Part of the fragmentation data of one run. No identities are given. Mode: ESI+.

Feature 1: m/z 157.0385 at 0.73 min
mz: 79.023 95.013 85.998
Rel. Int.: 100 14 3

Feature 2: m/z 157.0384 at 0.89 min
mz: 79.023 95.011 79.056
Rel. Int.: 100 15 4

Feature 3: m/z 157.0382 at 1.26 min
mz: 79.022 95.009 116.994 125.009
Rel. Int.: 100 5 4 4

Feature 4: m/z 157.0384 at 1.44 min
mz: 79.022 95.999 99.002 95.012 78.995 152.953 104.086
Rel. Int.: 100 8 7 6 5 4 3

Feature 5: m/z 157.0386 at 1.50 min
mz: 79.022 86.005 104.014 116.006 77.988 95.007
Rel. Int.: 100 20 10 7 4 4

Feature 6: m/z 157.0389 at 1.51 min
mz: 79.022 95.008 104.014 86.003 116.008
Rel. Int.: 100 11 7 6 3

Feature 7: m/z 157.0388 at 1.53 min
mz: 79.022 80.026 95.998 97.006
Rel. Int.: 100 5 4 4

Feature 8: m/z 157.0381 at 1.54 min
mz: 79.022 95.011 104.013 86.004 95.999 86.047
Rel. Int.: 100 14 14 7 5 3

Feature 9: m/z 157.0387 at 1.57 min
mz: 79.022 95.011 86.002 82.010 76.997 104.015 86.995 80.021
Rel. Int.: 100 12 10 9 6 6 5 4

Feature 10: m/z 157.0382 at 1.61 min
mz: 79.022 116.007 95.010 93.035 77.055 77.987
Rel. Int.: 100 18 12 8 7 7

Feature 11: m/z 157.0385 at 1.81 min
mz: 79.021 95.011 94.913 99.008 104.013 81.018 82.010
Rel. Int.: 100 13 6 6 5 5 4

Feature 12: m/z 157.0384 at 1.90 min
mz: 79.022 95.009 79.009 104.015 116.006 77.001 80.020
Rel. Int.: 100 42 41 32 18 14 12

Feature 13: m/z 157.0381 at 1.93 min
mz: 79.022 95.006 104.018 116.010 86.996 81.018 86.004 152.987
Rel. Int.: 100 20 10 8 7 5 3 3

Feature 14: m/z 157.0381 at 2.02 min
mz: 79.022 95.010 104.014 138.967 116.007 131.056
Rel. Int.: 100 11 6 5 5 4

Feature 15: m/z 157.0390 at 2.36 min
mz: 79.022 95.010 95.998 96.999 80.023
Rel. Int.: 100 29 14 6 3

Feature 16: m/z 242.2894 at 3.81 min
mz: 242.286 85.100
Rel. Int.: 100 4

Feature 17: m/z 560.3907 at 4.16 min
mz: 103.040 247.207 543.352 165.091 417.212 87.044 175.097 147.067 85.101 121.065 131.071 235.119 335.258 133.086 285.172 291.232 219.123 135.083 177.131 412.319 105.060 148.085
Rel. Int.: 100 42 36 35 32 31 24 19 18 18 16 16 16 15 14 13 11 11 10 10 8 7

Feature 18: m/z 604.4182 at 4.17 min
mz: 103.038 147.070 587.383 121.062 87.047 175.093 247.207 329.199 461.230 291.231 149.097 122.068 235.116 71.084 415.228 89.060 91.058 292.243 323.166 279.169 175.064 588.393
Rel. Int.: 100 74 51 45 45 43 36 35 33 29 28 24 23 22 22 20 20 18 18 17 17 17

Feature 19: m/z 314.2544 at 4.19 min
mz: 173.082 186.091 158.062 159.065 131.048 144.081 200.104 172.074 174.088 148.081 132.054 145.084 104.049 134.063 133.061 156.080
Rel. Int.: 100 22 21 12 9 7 6 6 6 4 4 4 3 3 3 3

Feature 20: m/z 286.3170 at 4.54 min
mz: 212.198 211.765 245.074 211.985
Rel. Int.: 100 96 91 64

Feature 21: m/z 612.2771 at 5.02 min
mz: 172.115 116.053 204.087 236.058 173.118 205.089 117.054 130.070 206.083
Rel. Int.: 100 47 36 19 6 4 4 4 3

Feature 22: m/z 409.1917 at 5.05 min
mz: 172.116 116.054 204.086 173.118 89.046 205.093 117.057 71.086 265.247
Rel. Int.: 100 60 34 7 6 5 5 4 3

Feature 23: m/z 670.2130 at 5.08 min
mz: 466.110 468.105 467.116 465.112 128.143 464.112 172.115 116.052 219.022 205.005 140.145 207.001 281.040 313.130
Rel. Int.: 100 22 18 15 14 13 11 6 6 4 4 3 3 3

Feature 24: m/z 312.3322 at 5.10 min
mz: 271.284 113.962 108.045 137.061 243.104
Rel. Int.: 100 81 38 32 30

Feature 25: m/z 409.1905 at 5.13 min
mz: 172.114 204.088 116.054 128.143 158.192 72.084 373.375 168.999 114.037 205.080 126.123 173.116
Rel. Int.: 100 65 52 36 14 11 11 11 11 8 7 5

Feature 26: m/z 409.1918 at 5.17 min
mz: 172.113 204.086 116.054 71.088 173.115 128.142 72.082 175.041 129.146 205.095 140.145 155.087 225.973 80.944 298.309
Rel. Int.: 100 72 26 21 16 15 13 10 8 7 7 6 5 5 4

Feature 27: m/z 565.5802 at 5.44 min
mz: 282.278 310.310 299.307 327.337 283.281 309.324 311.314 281.294 300.309 507.331 328.345 547.562
Rel. Int.: 100 83 18 17 16 16 14 12 9 5 5 3

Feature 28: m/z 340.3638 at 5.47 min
mz: 88.078 71.055 192.998 300.290
Rel. Int.: 100 89 56 48

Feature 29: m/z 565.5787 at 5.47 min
mz: 310.311 282.279 299.307 309.325 281.293 283.281 311.314 327.336 310.274 328.341 547.551 282.234 311.261
Rel. Int.: 100 96 28 27 20 19 14 12 8 7 6 6 4

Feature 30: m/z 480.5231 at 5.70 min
mz: 256.263 228.233 88.076 284.304 257.268 85.102 345.772 270.314 102.092 310.314 326.333 243.285 139.920 298.288 214.253
Rel. Int.: 100 43 33 20 15 8 8 8 7 7 6 6 5 5 5

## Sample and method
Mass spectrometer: Maxis II HD Bruker q-TOF
Preparation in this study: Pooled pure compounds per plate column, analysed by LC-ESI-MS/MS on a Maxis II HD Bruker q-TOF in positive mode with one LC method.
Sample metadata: run type: standard
Data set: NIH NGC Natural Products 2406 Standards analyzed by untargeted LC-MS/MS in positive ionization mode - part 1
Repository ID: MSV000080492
